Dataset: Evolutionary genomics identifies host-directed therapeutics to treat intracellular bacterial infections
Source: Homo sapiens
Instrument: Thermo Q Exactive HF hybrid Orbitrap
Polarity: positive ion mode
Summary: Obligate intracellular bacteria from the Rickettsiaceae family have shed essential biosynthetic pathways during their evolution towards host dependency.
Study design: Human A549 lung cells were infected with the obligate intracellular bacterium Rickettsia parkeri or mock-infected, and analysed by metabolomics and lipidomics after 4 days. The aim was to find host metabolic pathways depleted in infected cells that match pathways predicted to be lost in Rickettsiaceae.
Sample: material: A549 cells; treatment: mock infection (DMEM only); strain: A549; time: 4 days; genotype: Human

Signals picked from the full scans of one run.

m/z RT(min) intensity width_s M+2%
204.0978 5.11 4.2e5 29 -
89.5068 5.11 3.8e5 6 -
285.9941 5.11 2.9e5 3 -
213.9827 5.11 2.5e5 6 -
164.0917 5.11 2.4e5 6 -
104.1008 5.11 2.5e6 2 -
104.1200 5.11 8.8e5 1 -
60.0809 5.11 8.3e5 2 -
288.1916 5.11 4.1e5 5 -
91.0542 5.11 2.3e5 11 -
199.1804 5.12 3.1e5 21 -
224.2006 5.12 2.9e5 199 -
149.1172 5.12 2.6e5 7 -
216.0951 5.13 5.5e5 17 -
195.1571 5.13 4.5e5 224 -
85.0841 5.13 3.5e5 15 -
174.9532 5.13 4.0e5 15 -
520.3391 5.13 2.4e5 4 -
83.0603 5.14 2.7e6 12 -
497.3428 5.14 3.4e5 3 -
480.3441 5.15 1.2e6 4 -
60.0810 5.15 1.0e6 6 -
103.8087 5.15 9.2e5 4 -
148.1138 5.15 7.4e5 7 -
217.0885 5.15 6.2e5 35 -
114.1669 5.16 6.7e5 8 -
140.9616 5.16 4.7e5 63 -
77.0389 5.18 3.8e5 10 -
107.1257 5.18 1.9e6 8 -
199.1883 5.18 8.4e5 342 -
295.2223 5.18 7.9e5 5 -
207.2065 5.19 1.3e6 6 -
93.0738 5.19 7.9e5 68 -
182.9898 5.19 4.1e5 3 -
466.3287 5.20 4.4e5 5 -
338.3414 5.20 3.4e5 5 -
114.1278 5.20 5.0e5 5 -
104.0980 5.21 1.8e6 6 -
104.4061 5.22 1.3e6 7 -
103.8091 5.22 9.9e5 4 -
258.1081 5.22 6.3e5 2 -
112.0505 5.22 6.2e5 13 -
182.9802 5.22 3.6e5 10 -
265.1213 5.22 5.2e5 4 -
111.0202 5.22 3.5e5 4 -
122.0963 5.22 3.3e5 26 -
214.0772 5.23 7.0e5 60 -
89.5067 5.23 4.6e5 3 -
195.1571 5.23 3.2e5 91 -
216.0952 5.24 4.7e5 6 -
78.1735 5.24 2.7e5 8 -
152.1281 5.24 2.6e5 4 -
701.5587 5.25 9.0e5 3 -
689.5586 5.25 5.7e5 3 -
319.1320 5.25 3.4e5 8 -
211.1328 5.25 3.3e5 19 -
731.0350 5.25 3.2e5 2 -
110.5217 5.25 2.3e5 7 -
320.2065 5.26 7.4e5 6 -
119.0685 5.26 5.7e5 112 -
204.0978 5.26 4.5e5 10 -
155.1178 5.26 3.6e5 5 -
104.1032 5.27 2.3e6 3 -
60.0573 5.27 2.6e5 4 -
373.2443 5.27 2.3e5 5 -
84.0808 5.28 2.7e6 1 -
100.0756 5.28 2.1e6 3 -
675.5432 5.28 9.9e5 6 -
72.0808 5.28 9.8e5 10 -
163.1229 5.28 4.4e5 6 -
287.2327 5.28 2.7e5 4 -
98.5120 5.29 1.2e6 19 -
158.1539 5.30 2.6e6 7 -
528.3929 5.30 6.3e5 3 -
438.2977 5.31 1.7e6 5 -
224.9955 5.31 1.2e6 15 -
300.1916 5.31 3.9e5 7 -
502.2922 5.31 3.8e5 8 -
125.1073 5.31 2.5e5 16 -
254.2225 5.31 2.3e5 17 -
510.3564 5.31 3.2e5 4 -
100.0756 5.32 2.2e6 4 -
83.0604 5.32 2.1e6 4 -
236.1127 5.33 3.5e5 9 -
215.1754 5.33 2.3e5 4 -
84.0808 5.33 2.7e6 2 -
510.3919 5.33 1.0e6 4 -
520.3396 5.33 6.4e5 5 -
274.1759 5.34 1.5e6 4 -
131.1178 5.34 3.4e5 16 -
204.0865 5.34 3.3e5 7 -
508.3759 5.35 1.6e6 7 -
518.3218 5.35 3.4e5 5 -
296.1577 5.35 2.4e5 4 -
80.0495 5.37 7.5e5 38 -
480.3445 5.37 7.1e5 3 -
84.0808 5.38 2.5e6 6 -
214.1015 5.38 5.3e5 10 -
214.0737 5.38 2.7e5 35 -
258.1698 5.39 1.3e6 5 -
